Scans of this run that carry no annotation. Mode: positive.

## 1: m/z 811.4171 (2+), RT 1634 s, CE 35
1. 666.135|10
2. 666.849|3
3. 679.994|16
4. 680.636|34
5. 722.952|11
6. 727.962|6
7. 736.944|100
8. 737.873|3
9. 788.308|13
10. 789.106|6
11. 793.663|7
12. 794.493|3
13. 801.981|4
14. 995.430|3
15. 1065.578|4
16. 1066.511|5
17. 1164.583|7
18. 1165.526|14
19. 1166.482|3
20. 1221.453|2
21. 1222.522|6
22. 1223.536|2

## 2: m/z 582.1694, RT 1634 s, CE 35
1. 165.081|14
2. 184.181|10
3. 195.130|14
4. 195.990|11
5. 273.098|100
6. 274.176|92
7. 291.131|31
8. 292.094|48
9. 309.111|78
10. 310.138|63
11. 315.039|26
12. 316.042|64
13. 340.135|7
14. 352.200|6
15. 363.065|18
16. 364.252|8
17. 381.143|17
18. 382.012|26
19. 400.143|12
20. 416.865|7
21. 420.135|11
22. 443.122|7
23. 444.079|11
24. 453.175|10
25. 455.923|7
26. 461.985|7
27. 470.272|7
28. 517.147|11
29. 527.986|8
30. 537.597|8
31. 546.041|10
32. 549.281|6
33. 553.418|25
34. 563.309|32
35. 564.220|78
36. 573.468|18

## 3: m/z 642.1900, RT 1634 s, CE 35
1. 194.990|4
2. 196.222|3
3. 207.069|21
4. 208.053|13
5. 255.206|3
6. 272.094|6
7. 292.261|5
8. 293.294|3
9. 316.289|6
10. 352.234|4
11. 354.188|4
12. 369.049|10
13. 370.141|6
14. 397.257|4
15. 398.380|11
16. 429.479|13
17. 430.298|13
18. 448.214|5
19. 449.389|8
20. 480.073|6
21. 483.149|2
22. 503.104|5
23. 569.862|3
24. 582.403|3
25. 598.031|5
26. 609.080|5
27. 609.989|5
28. 614.311|29
29. 624.115|100

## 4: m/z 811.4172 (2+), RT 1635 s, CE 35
1. 308.281|2
2. 666.179|10
3. 666.927|5
4. 680.236|43
5. 680.962|13
6. 723.065|12
7. 728.095|6
8. 736.915|100
9. 737.910|8
10. 788.288|15
11. 789.015|9
12. 793.557|7
13. 802.138|3
14. 995.408|2
15. 1065.460|4
16. 1066.460|7
17. 1164.414|6
18. 1165.448|14
19. 1166.397|5
20. 1221.751|3
21. 1222.657|7
22. 1223.575|3

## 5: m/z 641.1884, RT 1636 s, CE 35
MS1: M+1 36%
1. 195.089|8
2. 207.159|57
3. 260.180|4
4. 271.193|4
5. 273.199|10
6. 315.087|7
7. 325.266|6
8. 351.142|3
9. 365.251|2
10. 367.297|2
11. 369.093|26
12. 381.115|3
13. 385.336|2
14. 397.155|13
15. 401.179|2
16. 416.950|3
17. 429.292|70
18. 436.270|4
19. 448.252|17
20. 466.135|6
21. 479.173|8
22. 487.198|3
23. 502.961|2
24. 566.196|2
25. 597.348|9
26. 605.101|16
27. 609.318|25
28. 613.346|58
29. 614.390|7
30. 623.150|100

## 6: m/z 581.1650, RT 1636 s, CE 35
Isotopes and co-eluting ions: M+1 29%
1. 165.120|13
2. 179.122|2
3. 195.070|19
4. 249.171|4
5. 258.247|2
6. 273.158|100
7. 291.198|42
8. 297.159|5
9. 299.120|3
10. 309.091|70
11. 315.109|36
12. 336.239|4
13. 339.176|5
14. 351.092|4
15. 363.119|6
16. 367.268|9
17. 368.330|36
18. 381.147|17
19. 382.383|3
20. 398.807|9
21. 419.111|7
22. 442.949|6
23. 451.116|3
24. 454.945|4
25. 460.948|3
26. 490.584|4
27. 515.896|21
28. 526.917|7
29. 531.277|2
30. 537.066|5
31. 545.040|5
32. 548.236|13
33. 549.166|5
34. 562.492|7
35. 563.221|26
36. 571.501|3

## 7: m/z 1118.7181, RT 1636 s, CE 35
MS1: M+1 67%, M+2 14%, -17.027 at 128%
1. 381.243|6
2. 395.353|4
3. 412.406|10
4. 459.251|2
5. 538.167|4
6. 549.323|5
7. 601.093|3
8. 607.651|7
9. 662.565|4
10. 679.759|7
11. 705.311|2
12. 709.345|2
13. 727.439|4
14. 731.567|3
15. 775.953|5
16. 793.855|43
17. 794.536|88
18. 811.422|9
19. 827.606|2
20. 838.463|8
21. 866.319|14
22. 901.987|3
23. 912.067|10
24. 920.734|3
25. 938.283|7
26. 956.155|100
27. 957.056|3
28. 989.446|3
29. 997.728|4
30. 1037.362|8
31. 1065.486|8
32. 1082.282|11
33. 1100.091|7
34. 1101.027|7

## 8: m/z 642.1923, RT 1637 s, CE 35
1. 195.219|5
2. 207.205|37
3. 208.192|25
4. 255.045|3
5. 271.124|6
6. 273.232|8
7. 274.216|4
8. 292.338|3
9. 308.354|5
10. 316.178|5
11. 369.012|14
12. 370.142|16
13. 397.083|10
14. 398.152|3
15. 400.314|3
16. 423.031|4
17. 429.376|21
18. 430.299|46
19. 431.677|5
20. 437.318|7
21. 442.352|5
22. 448.221|3
23. 449.290|22
24. 480.119|5
25. 488.102|6
26. 519.121|3
27. 521.298|5
28. 588.168|3
29. 598.259|7
30. 606.136|13
31. 607.432|4
32. 610.162|23
33. 614.312|77
34. 617.256|5
35. 624.217|100
36. 625.002|3

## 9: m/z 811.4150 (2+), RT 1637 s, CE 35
1. 308.216|3
2. 666.171|9
3. 666.895|3
4. 671.742|2
5. 680.223|52
6. 680.984|16
7. 722.739|10
8. 723.503|5
9. 727.770|5
10. 728.378|4
11. 736.749|100
12. 737.468|35
13. 788.503|25
14. 793.313|5
15. 794.000|7
16. 801.993|3
17. 994.500|2
18. 995.422|3
19. 1065.466|4
20. 1066.554|9
21. 1164.604|12
22. 1165.560|21
23. 1166.523|5
24. 1221.448|4
25. 1222.473|9
26. 1223.520|3

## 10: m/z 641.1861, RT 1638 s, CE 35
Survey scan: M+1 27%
1. 195.065|8
2. 207.153|33
3. 260.197|10
4. 271.203|7
5. 273.116|3
6. 287.074|2
7. 292.251|2
8. 315.108|9
9. 351.188|5
10. 369.184|20
11. 397.219|10
12. 399.034|3
13. 429.222|100
14. 436.167|6
15. 446.987|3
16. 448.302|22
17. 466.171|6
18. 479.122|7
19. 487.043|2
20. 488.218|5
21. 597.238|14
22. 600.483|2
23. 605.001|8
24. 607.589|4
25. 608.401|6
26. 609.326|17
27. 613.252|76
28. 614.204|17
29. 619.677|3
30. 623.203|87

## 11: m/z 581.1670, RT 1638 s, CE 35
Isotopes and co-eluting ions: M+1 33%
1. 165.116|10
2. 195.116|14
3. 197.008|5
4. 273.120|100
5. 285.269|4
6. 291.127|46
7. 308.986|71
8. 315.170|27
9. 336.276|3
10. 339.218|12
11. 367.241|15
12. 368.308|22
13. 369.144|7
14. 379.344|7
15. 381.182|8
16. 397.408|4
17. 399.207|11
18. 418.883|10
19. 441.240|4
20. 449.294|4
21. 454.871|6
22. 461.166|6
23. 514.443|7
24. 516.033|11
25. 516.900|3
26. 537.344|9
27. 544.869|6
28. 548.257|26
29. 549.093|7
30. 551.311|8
31. 552.269|3
32. 562.194|7
33. 563.275|25
34. 564.590|5
35. 565.309|4
36. 571.494|5

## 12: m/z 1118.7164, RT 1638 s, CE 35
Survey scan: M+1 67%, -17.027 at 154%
1. 349.336|19
2. 517.316|22
3. 573.382|6
4. 605.514|22
5. 648.293|18
6. 694.467|24
7. 705.293|14
8. 790.278|12
9. 793.319|7
10. 794.136|97
11. 794.826|11
12. 800.585|11
13. 854.498|18
14. 856.475|39
15. 879.347|15
16. 884.434|30
17. 902.418|46
18. 909.303|23
19. 920.365|67
20. 926.250|18
21. 938.376|27
22. 955.533|65
23. 956.211|100
24. 956.833|57
25. 998.373|27
26. 1002.528|27
27. 1018.560|72
28. 1082.263|32
29. 1100.536|94

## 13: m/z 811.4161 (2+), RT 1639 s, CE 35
1. 665.748|2
2. 666.500|9
3. 679.873|12
4. 680.515|40
5. 681.414|2
6. 722.809|8
7. 723.486|5
8. 727.751|3
9. 728.513|3
10. 736.926|100
11. 737.882|2
12. 780.341|2
13. 788.447|19
14. 793.741|6
15. 794.505|2
16. 802.515|2
17. 994.384|3
18. 995.531|3
19. 1065.492|3
20. 1066.467|6
21. 1164.494|8
22. 1165.499|14
23. 1166.473|4
24. 1221.433|2
25. 1222.485|7

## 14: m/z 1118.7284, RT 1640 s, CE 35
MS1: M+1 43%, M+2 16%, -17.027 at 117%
1. 497.344|8
2. 592.362|3
3. 605.425|12
4. 629.697|7
5. 633.639|5
6. 635.065|3
7. 689.263|20
8. 694.215|5
9. 719.606|5
10. 754.265|8
11. 776.240|17
12. 793.344|18
13. 794.102|30
14. 794.751|43
15. 815.496|7
16. 817.463|14
17. 835.207|5
18. 851.698|8
19. 868.571|6
20. 874.223|6
21. 878.159|35
22. 898.374|8
23. 902.648|18
24. 920.357|4
25. 938.448|21
26. 954.935|26
27. 956.136|100
28. 956.823|5
29. 976.230|6
30. 986.520|2
31. 997.164|8
32. 1004.509|6
33. 1018.378|18
34. 1029.522|12
35. 1082.308|22
36. 1100.457|55

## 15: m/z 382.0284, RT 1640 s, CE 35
1. 313.949|100

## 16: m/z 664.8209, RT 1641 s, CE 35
1. 230.189|13
2. 293.292|13
3. 325.942|21
4. 327.991|17
5. 349.109|15
6. 352.382|14
7. 388.203|13
8. 434.807|16
9. 455.217|13
10. 473.203|12
11. 483.659|43
12. 494.171|11
13. 502.885|25
14. 513.797|15
15. 526.148|19
16. 535.188|15
17. 541.760|27
18. 543.294|32
19. 548.192|11
20. 549.299|47
21. 550.416|14
22. 552.676|17
23. 559.750|15
24. 565.477|30
25. 575.373|77
26. 585.668|10
27. 595.968|27
28. 608.696|24
29. 615.250|59
30. 621.209|10
31. 628.306|45
32. 629.276|53
33. 636.448|11
34. 646.138|100
35. 646.987|46
36. 647.667|33

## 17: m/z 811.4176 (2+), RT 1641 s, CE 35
1. 308.315|3
2. 439.219|2
3. 666.262|14
4. 666.972|5
5. 671.560|2
6. 680.279|47
7. 680.966|17
8. 722.808|13
9. 723.524|4
10. 727.979|5
11. 736.764|100
12. 737.510|37
13. 788.511|26
14. 789.500|3
15. 793.586|10
16. 794.447|2
17. 802.184|5
18. 995.425|4
19. 1065.467|5
20. 1066.484|6
21. 1067.633|3
22. 1164.471|9
23. 1165.558|17
24. 1166.529|6
25. 1221.546|3
26. 1222.558|8
27. 1223.623|2
28. 1359.650|2

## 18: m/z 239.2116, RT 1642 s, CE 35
1. 109.085|8
2. 120.925|2
3. 131.078|20
4. 138.128|3
5. 151.119|15
6. 166.980|7
7. 168.134|6
8. 169.154|13
9. 171.101|12
10. 174.001|8
11. 175.982|3
12. 179.191|8
13. 183.174|14
14. 193.069|16
15. 197.137|15
16. 197.993|17
17. 203.104|31
18. 204.109|25
19. 205.123|3
20. 208.109|23
21. 209.257|5
22. 210.995|60
23. 219.070|8
24. 221.142|100
25. 222.212|6
26. 224.170|6
27. 230.205|18

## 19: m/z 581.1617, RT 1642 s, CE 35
1. 164.950|19
2. 195.180|13
3. 204.941|5
4. 253.204|7
5. 273.219|100
6. 291.056|55
7. 309.035|78
8. 315.038|30
9. 339.191|13
10. 367.142|17
11. 368.222|31
12. 369.299|24
13. 379.353|9
14. 381.255|8
15. 399.214|8
16. 410.202|6
17. 419.214|8
18. 422.345|6
19. 443.186|14
20. 455.169|5
21. 461.025|7
22. 495.061|7
23. 496.223|8
24. 507.197|5
25. 537.256|19
26. 548.317|28
27. 549.218|22
28. 551.885|17
29. 552.901|16
30. 559.314|8
31. 562.625|33
32. 563.476|36
33. 565.654|6
34. 568.495|10
35. 571.909|32
36. 572.790|8

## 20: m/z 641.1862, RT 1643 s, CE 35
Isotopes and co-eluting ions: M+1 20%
1. 195.093|8
2. 207.065|17
3. 246.987|3
4. 260.278|4
5. 273.223|4
6. 292.349|4
7. 351.093|2
8. 365.137|3
9. 369.194|15
10. 397.152|24
11. 411.369|2
12. 421.911|2
13. 429.314|100
14. 436.108|6
15. 448.296|24
16. 466.231|9
17. 469.102|3
18. 478.079|2
19. 479.196|4
20. 569.646|2
21. 597.175|12
22. 609.277|20
23. 613.210|89
24. 614.299|3
25. 618.875|3
26. 623.235|48
27. 632.607|4

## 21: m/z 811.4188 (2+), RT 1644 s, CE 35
1. 308.266|3
2. 456.260|2
3. 666.378|18
4. 680.297|54
5. 681.026|11
6. 723.032|12
7. 727.976|5
8. 736.784|100
9. 737.450|35
10. 780.400|2
11. 788.529|25
12. 793.612|10
13. 794.388|3
14. 802.023|5
15. 994.445|2
16. 995.331|3
17. 1065.394|4
18. 1066.482|9
19. 1067.504|2
20. 1164.444|8
21. 1165.472|19
22. 1166.519|6
23. 1221.579|4
24. 1222.496|8
25. 1223.617|3

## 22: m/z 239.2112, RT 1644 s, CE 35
1. 131.048|12
2. 133.128|18
3. 134.995|6
4. 155.124|30
5. 166.089|7
6. 169.196|13
7. 171.169|5
8. 174.906|4
9. 177.145|9
10. 183.218|5
11. 193.106|29
12. 195.111|15
13. 197.125|36
14. 198.131|10
15. 202.066|5
16. 202.789|4
17. 203.982|17
18. 205.187|15
19. 206.096|5
20. 208.075|14
21. 210.017|16
22. 211.055|45
23. 212.077|11
24. 219.080|10
25. 221.089|100
26. 223.017|3
27. 224.120|12
28. 228.088|9
29. 229.785|11

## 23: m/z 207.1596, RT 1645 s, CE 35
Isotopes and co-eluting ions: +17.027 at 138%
1. 89.042|24
2. 133.103|49
3. 145.169|31
4. 151.029|100
5. 175.145|2
6. 179.134|2
7. 189.062|5
8. 191.113|2

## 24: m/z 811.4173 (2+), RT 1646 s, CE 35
1. 456.096|2
2. 666.433|13
3. 680.446|64
4. 682.150|2
5. 722.976|11
6. 723.837|2
7. 727.715|2
8. 728.465|2
9. 736.776|100
10. 737.515|35
11. 788.476|20
12. 793.633|8
13. 794.542|2
14. 995.449|5
15. 1065.544|4
16. 1066.452|6
17. 1067.403|3
18. 1164.577|9
19. 1165.524|18
20. 1166.426|7
21. 1221.486|3
22. 1222.574|7
23. 1223.492|3

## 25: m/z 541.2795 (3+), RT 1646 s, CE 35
1. 491.338|13
2. 497.777|4
3. 509.733|9
4. 525.657|6
5. 582.846|2
6. 680.077|5
7. 736.544|100

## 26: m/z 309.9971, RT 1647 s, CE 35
1. 175.039|3
2. 177.030|4
3. 180.161|3
4. 201.958|10
5. 204.041|15
6. 208.169|3
7. 209.154|6
8. 211.116|2
9. 240.065|3
10. 244.057|29
11. 245.159|4
12. 246.100|57
13. 247.175|7
14. 267.912|41
15. 282.003|100
16. 292.131|3

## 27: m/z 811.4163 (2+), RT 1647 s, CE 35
1. 308.240|2
2. 666.297|15
3. 666.898|4
4. 680.407|61
5. 681.513|3
6. 722.778|12
7. 723.517|5
8. 728.057|7
9. 736.784|100
10. 737.389|27
11. 738.002|6
12. 788.578|21
13. 793.312|3
14. 794.045|8
15. 802.138|4
16. 994.514|3
17. 995.436|5
18. 1065.703|6
19. 1066.554|5
20. 1164.471|7
21. 1165.530|19
22. 1166.627|6
23. 1221.550|4
24. 1222.457|6
25. 1223.552|3

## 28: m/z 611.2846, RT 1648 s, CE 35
1. 177.035|24
2. 195.080|20
3. 196.178|10
4. 197.198|5
5. 225.230|3
6. 236.089|7
7. 237.180|6
8. 273.232|9
9. 302.921|3
10. 315.170|7
11. 321.200|9
12. 337.266|3
13. 339.271|14
14. 365.164|7
15. 366.155|10
16. 367.190|7
17. 368.222|4
18. 369.318|10
19. 370.186|7
20. 381.160|3
21. 397.206|44
22. 398.227|70
23. 399.326|81
24. 435.448|4
25. 436.332|7
26. 437.211|9
27. 438.257|15
28. 448.167|22
29. 449.250|83
30. 450.251|100
31. 562.177|3
32. 577.273|3
33. 578.360|4
34. 579.352|42
35. 592.986|14
36. 594.262|6

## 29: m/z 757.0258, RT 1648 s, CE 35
1. 297.263|13
2. 382.755|6
3. 389.344|4
4. 402.061|19
5. 412.222|44
6. 449.387|8
7. 481.395|9
8. 493.338|8
9. 500.229|5
10. 514.915|8
11. 523.479|5
12. 524.277|3
13. 529.057|8
14. 534.235|13
15. 546.349|17
16. 552.505|11
17. 553.228|17
18. 561.433|4
19. 562.179|4
20. 564.552|10
21. 576.303|9
22. 577.028|9
23. 594.431|53
24. 595.547|10
25. 603.199|17
26. 615.174|4
27. 624.214|7
28. 637.397|6
29. 685.284|11
30. 702.190|14
31. 703.298|20
32. 710.141|12
33. 713.455|23
34. 738.411|100
35. 739.447|26
36. 740.095|4

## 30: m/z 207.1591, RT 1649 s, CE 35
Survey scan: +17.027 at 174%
1. 133.053|51
2. 145.107|37
3. 149.166|2
4. 151.140|100
5. 189.072|4
6. 190.144|2
7. 191.051|5

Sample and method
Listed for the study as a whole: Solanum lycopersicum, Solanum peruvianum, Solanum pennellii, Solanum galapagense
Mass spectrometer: LTQ-FT (Thermo Fisher Scientific)
Sample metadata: organism: Solanum pimpinellifolium; cultivar: LA1589; tissue: fruit
Title: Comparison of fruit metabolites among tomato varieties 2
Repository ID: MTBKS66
